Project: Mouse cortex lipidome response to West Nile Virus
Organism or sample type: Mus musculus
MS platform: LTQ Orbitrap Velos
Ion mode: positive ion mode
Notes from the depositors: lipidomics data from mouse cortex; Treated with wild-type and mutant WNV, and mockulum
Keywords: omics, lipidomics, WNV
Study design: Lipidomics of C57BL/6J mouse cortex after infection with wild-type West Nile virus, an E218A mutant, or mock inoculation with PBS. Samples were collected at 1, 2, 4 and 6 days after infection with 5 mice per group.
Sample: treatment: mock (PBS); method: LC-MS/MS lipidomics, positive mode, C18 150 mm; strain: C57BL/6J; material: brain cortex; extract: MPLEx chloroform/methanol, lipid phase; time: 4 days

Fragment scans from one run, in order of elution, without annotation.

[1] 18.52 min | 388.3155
TALL (>30%) at m/z 342.150, 343.218, 370.307, 371.248.
MEDIUM (10-30%) at m/z 207.222, 268.068, 325.277, 332.368, 344.036, 345.017.

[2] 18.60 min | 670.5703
TALL (>30%) at m/z 255.239, 485.403, 498.373, 610.532, 625.401, 627.294, 652.414.
MEDIUM (10-30%) at m/z 278.252, 529.450, 585.394.

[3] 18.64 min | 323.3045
TALL (>30%) at m/z 278.231.
MEDIUM (10-30%) at m/z 210.969, 277.268, 281.341, 306.286.
SHORT (<10%) at m/z 139.116, 169.194, 179.093, 207.108, 263.273.

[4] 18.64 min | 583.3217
TALL (>30%) at m/z 437.203, 498.255.
MEDIUM (10-30%) at m/z 155.010, 167.979.
SHORT (<10%) at m/z 128.953, 172.097, 184.072, 314.277, 323.016, 341.302.

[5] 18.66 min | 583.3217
TALL (>30%) at m/z 341.308, 565.380.
MEDIUM (10-30%) at m/z 498.263.
SHORT (<10%) at m/z 537.573, 566.314.

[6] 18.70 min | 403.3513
TALL (>30%) at m/z 284.318.
MEDIUM (10-30%) at m/z 283.271, 329.296, 358.336, 385.262.
SHORT (<10%) at m/z 331.187, 340.279, 347.250, 359.299, 386.311.

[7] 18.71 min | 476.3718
TALL (>30%) at m/z 433.231.
MEDIUM (10-30%) at m/z 415.221, 476.372.
SHORT (<10%) at m/z 120.966, 145.997, 313.273.

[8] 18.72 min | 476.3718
TALL (>30%) at m/z 415.225, 433.259.
MEDIUM (10-30%) at m/z 458.271.
SHORT (<10%) at m/z 416.229, 434.260, 459.311.

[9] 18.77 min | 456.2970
TALL (>30%) at m/z 313.273, 315.279.
MEDIUM (10-30%) at m/z 314.277.
SHORT (<10%) at m/z 123.114, 184.072, 185.069, 244.922, 271.153, 284.282, 318.782.

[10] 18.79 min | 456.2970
TALL (>30%) at m/z 438.238.
MEDIUM (10-30%) at m/z 315.307, 411.273.
SHORT (<10%) at m/z 271.226, 313.325, 314.243, 395.293, 436.365, 439.195.

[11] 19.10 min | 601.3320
TALL (>30%) at m/z 477.177, 545.397, 557.860, 583.642, 584.320.
MEDIUM (10-30%) at m/z 314.195, 433.325, 501.488, 503.466, 527.370.

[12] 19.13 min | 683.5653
TALL (>30%) at m/z 198.057, 280.227, 294.187, 607.509, 625.535.
MEDIUM (10-30%) at m/z 172.036, 286.113, 296.228, 354.261, 624.744.

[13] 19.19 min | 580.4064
TALL (>30%) at m/z 522.398.
MEDIUM (10-30%) at m/z 184.047, 439.434, 562.289.
SHORT (<10%) at m/z 364.279, 498.417, 520.478, 524.363, 525.149, 535.747.

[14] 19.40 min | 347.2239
TALL (>30%) at m/z 205.997, 264.078, 330.165.
MEDIUM (10-30%) at m/z 170.023.
SHORT (<10%) at m/z 144.058, 204.066, 208.147.

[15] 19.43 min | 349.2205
TALL (>30%) at m/z 208.011, 266.108, 332.181, 349.221.
MEDIUM (10-30%) at m/z 170.031, 331.206.
SHORT (<10%) at m/z 144.132, 205.987, 207.029, 265.141.

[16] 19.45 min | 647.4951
TALL (>30%) at m/z 184.073, 206.115, 220.130, 250.141, 280.151, 647.495.
MEDIUM (10-30%) at m/z 194.115, 318.239, 320.255, 350.229.

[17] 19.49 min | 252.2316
TALL (>30%) at m/z 207.213, 234.113, 235.161.
MEDIUM (10-30%) at m/z 114.007, 180.104, 181.043, 192.001, 207.874, 216.106, 224.105.

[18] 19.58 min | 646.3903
TALL (>30%) at m/z 184.073, 466.238.
MEDIUM (10-30%) at m/z 286.990, 341.304, 465.235.
SHORT (<10%) at m/z 194.114, 220.130, 221.134, 249.133, 287.992.

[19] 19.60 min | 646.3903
TALL (>30%) at m/z 465.250, 466.275.
MEDIUM (10-30%) at m/z 184.087, 286.961, 583.337.
SHORT (<10%) at m/z 349.309, 505.396, 587.419, 601.433, 628.442.

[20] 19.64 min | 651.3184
TALL (>30%) at m/z 219.163, 595.305.
SHORT (<10%) at m/z 203.101, 223.112, 341.247, 593.441, 628.268, 633.504, 634.631, 642.489.

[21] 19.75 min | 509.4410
TALL (>30%) at m/z 230.149, 453.148.
MEDIUM (10-30%) at m/z 368.390, 422.315, 433.454, 491.429.
SHORT (<10%) at m/z 421.253, 451.346, 464.298, 477.348.

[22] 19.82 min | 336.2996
TALL (>30%) at m/z 318.260, 319.352.
MEDIUM (10-30%) at m/z 293.247, 294.827, 301.223.
SHORT (<10%) at m/z 205.222, 238.209, 275.113, 280.269, 302.086.

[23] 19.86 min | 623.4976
TALL (>30%) at m/z 184.073.
MEDIUM (10-30%) at m/z 185.076, 265.008, 283.018, 341.303, 443.253, 623.499.
SHORT (<10%) at m/z 128.953, 373.236, 461.263.

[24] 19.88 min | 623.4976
TALL (>30%) at m/z 443.336, 623.490.
MEDIUM (10-30%) at m/z 292.217, 534.896, 605.367.
SHORT (<10%) at m/z 283.025, 373.193, 493.397, 497.455, 567.221.

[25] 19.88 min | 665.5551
TALL (>30%) at m/z 164.920, 180.099, 184.073, 194.115, 223.117.
MEDIUM (10-30%) at m/z 222.110, 224.124, 336.250, 352.244, 525.275.

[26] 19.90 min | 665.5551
TALL (>30%) at m/z 605.186, 609.405, 647.573.
MEDIUM (10-30%) at m/z 415.046, 478.524, 499.308, 511.285, 513.297, 577.326, 629.540.

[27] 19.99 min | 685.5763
TALL (>30%) at m/z 430.143, 609.560, 627.531.
MEDIUM (10-30%) at m/z 295.303, 298.260, 355.252, 356.111, 428.973, 626.512, 667.211.

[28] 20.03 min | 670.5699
TALL (>30%) at m/z 611.361, 651.989.
MEDIUM (10-30%) at m/z 226.179, 342.339, 419.358, 461.237, 524.296, 527.117, 610.469, 652.697.

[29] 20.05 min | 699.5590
TALL (>30%) at m/z 471.239, 506.281, 535.640, 601.611, 623.376, 640.445, 641.589, 643.306, 654.357, 681.482.

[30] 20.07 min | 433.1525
TALL (>30%) at m/z 335.121, 377.061.
MEDIUM (10-30%) at m/z 279.030, 320.971.
SHORT (<10%) at m/z 158.994, 215.142, 223.016, 244.926, 271.292, 322.835.

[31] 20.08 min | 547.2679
TALL (>30%) at m/z 491.172.
MEDIUM (10-30%) at m/z 221.005, 529.508, 530.408.
SHORT (<10%) at m/z 164.888, 339.404, 489.240, 504.090, 528.383, 535.777.

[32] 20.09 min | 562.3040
TALL (>30%) at m/z 433.169, 477.478, 504.513, 506.308, 543.683, 544.450.
MEDIUM (10-30%) at m/z 236.888, 334.179, 503.532, 517.438.

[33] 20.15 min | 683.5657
TALL (>30%) at m/z 294.201, 625.545.
MEDIUM (10-30%) at m/z 172.064, 210.051, 280.258, 296.231, 316.180, 354.329, 607.513, 624.767.

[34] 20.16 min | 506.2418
TALL (>30%) at m/z 275.991, 304.264, 305.298, 332.094, 342.255, 409.504, 446.363, 449.882, 487.386.
MEDIUM (10-30%) at m/z 449.138.

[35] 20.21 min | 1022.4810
TALL (>30%) at m/z 709.676, 837.949, 895.670, 902.524, 934.728, 935.587, 936.520, 964.635, 966.231, 1004.557.

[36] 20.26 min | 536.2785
TALL (>30%) at m/z 184.073, 299.061, 434.157, 435.159.
MEDIUM (10-30%) at m/z 149.045, 281.051, 378.095, 379.096, 415.036.
SHORT (<10%) at m/z 377.091.

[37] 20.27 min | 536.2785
TALL (>30%) at m/z 434.184, 435.140.
MEDIUM (10-30%) at m/z 480.300, 491.166, 519.243.
SHORT (<10%) at m/z 280.944, 433.202, 479.286, 503.088, 518.566.

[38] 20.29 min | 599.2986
TALL (>30%) at m/z 313.277, 514.550, 580.541, 581.479.
MEDIUM (10-30%) at m/z 137.175, 535.416, 539.334, 541.886, 553.755, 556.674.

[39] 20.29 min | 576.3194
TALL (>30%) at m/z 119.085.
MEDIUM (10-30%) at m/z 133.064, 263.127.
SHORT (<10%) at m/z 111.044, 135.080, 273.180.

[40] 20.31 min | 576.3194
TALL (>30%) at m/z 531.302.
SHORT (<10%) at m/z 235.156, 397.169, 411.058, 433.130, 530.667, 557.729, 558.554, 559.439.

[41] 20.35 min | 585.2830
TALL (>30%) at m/z 477.014, 521.615, 540.352, 566.715, 567.548, 568.324, 576.107.
MEDIUM (10-30%) at m/z 500.005, 527.233, 539.369.

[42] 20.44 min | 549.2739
TALL (>30%) at m/z 104.107, 184.073.
MEDIUM (10-30%) at m/z 185.077, 342.307, 462.265.
SHORT (<10%) at m/z 105.110, 207.997, 444.257, 461.264, 531.365.

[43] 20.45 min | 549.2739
TALL (>30%) at m/z 184.018, 443.248, 462.346, 530.521, 531.368.
MEDIUM (10-30%) at m/z 438.044, 444.350, 461.289.
SHORT (<10%) at m/z 207.939, 506.340.

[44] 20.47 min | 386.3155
TALL (>30%) at m/z 233.213, 339.363, 368.309.
MEDIUM (10-30%) at m/z 242.989, 249.047, 271.181, 354.126.

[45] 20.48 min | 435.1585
TALL (>30%) at m/z 98.984, 154.122, 171.149, 210.950, 435.158.
MEDIUM (10-30%) at m/z 184.889, 224.978, 247.001.
SHORT (<10%) at m/z 212.946, 379.095.

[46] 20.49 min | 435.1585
TALL (>30%) at m/z 322.858, 379.141, 417.340, 418.328.
MEDIUM (10-30%) at m/z 171.057, 320.861, 324.975, 378.150.
SHORT (<10%) at m/z 154.059, 323.883.

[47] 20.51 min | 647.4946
TALL (>30%) at m/z 184.073, 280.151, 281.155, 647.496.
SHORT (<10%) at m/z 194.115, 318.239, 319.243, 350.229, 351.232, 366.225.

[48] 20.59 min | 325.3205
TALL (>30%) at m/z 253.202, 307.175.
MEDIUM (10-30%) at m/z 235.236, 265.145, 280.311, 308.155.
SHORT (<10%) at m/z 193.060, 269.097, 279.350, 289.218.

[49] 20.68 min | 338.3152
TALL (>30%) at m/z 225.954, 252.220, 268.259, 282.090, 320.131, 321.292.
MEDIUM (10-30%) at m/z 167.057, 277.124, 303.112, 310.121.

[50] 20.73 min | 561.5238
TALL (>30%) at m/z 280.307, 281.212, 282.249.
MEDIUM (10-30%) at m/z 264.213.
SHORT (<10%) at m/z 246.246, 247.296, 263.233, 265.294, 364.297, 365.305.

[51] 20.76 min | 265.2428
TALL (>30%) at m/z 247.165.
MEDIUM (10-30%) at m/z 135.107, 163.194.
SHORT (<10%) at m/z 136.046, 138.090, 180.134, 203.126, 222.234, 223.154, 245.222.

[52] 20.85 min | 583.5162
TALL (>30%) at m/z 442.404, 443.381, 565.350.
MEDIUM (10-30%) at m/z 219.177, 304.283, 341.369, 444.069, 473.273, 523.273, 566.466.

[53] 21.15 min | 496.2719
TALL (>30%) at m/z 104.107, 184.073.
SHORT (<10%) at m/z 313.273, 478.328.

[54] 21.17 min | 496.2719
TALL (>30%) at m/z 317.274, 401.425, 436.469, 451.337.
MEDIUM (10-30%) at m/z 225.173, 363.774, 479.528.

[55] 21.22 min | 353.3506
TALL (>30%) at m/z 263.234, 281.320, 335.265, 336.355.
MEDIUM (10-30%) at m/z 165.141, 211.185, 245.293, 293.162, 308.254.
SHORT (<10%) at m/z 311.122.

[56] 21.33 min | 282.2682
TALL (>30%) at m/z 247.180, 265.191.
MEDIUM (10-30%) at m/z 264.208.
SHORT (<10%) at m/z 135.132, 163.126, 181.216, 184.123, 198.154, 245.196, 246.157.

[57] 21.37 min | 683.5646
TALL (>30%) at m/z 625.526.
MEDIUM (10-30%) at m/z 280.308, 294.218, 665.496, 666.522.
SHORT (<10%) at m/z 276.250, 296.241, 498.556, 585.554, 596.298.

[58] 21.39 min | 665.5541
TALL (>30%) at m/z 607.614.
MEDIUM (10-30%) at m/z 294.082, 296.190, 589.566, 620.404, 648.024.
SHORT (<10%) at m/z 184.137, 353.322, 524.479, 609.357.

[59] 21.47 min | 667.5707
TALL (>30%) at m/z 296.156, 330.270, 591.580, 609.530, 649.407.
MEDIUM (10-30%) at m/z 280.196, 294.238, 295.185, 573.525, 622.505.

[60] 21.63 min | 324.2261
TALL (>30%) at m/z 238.713, 306.233.
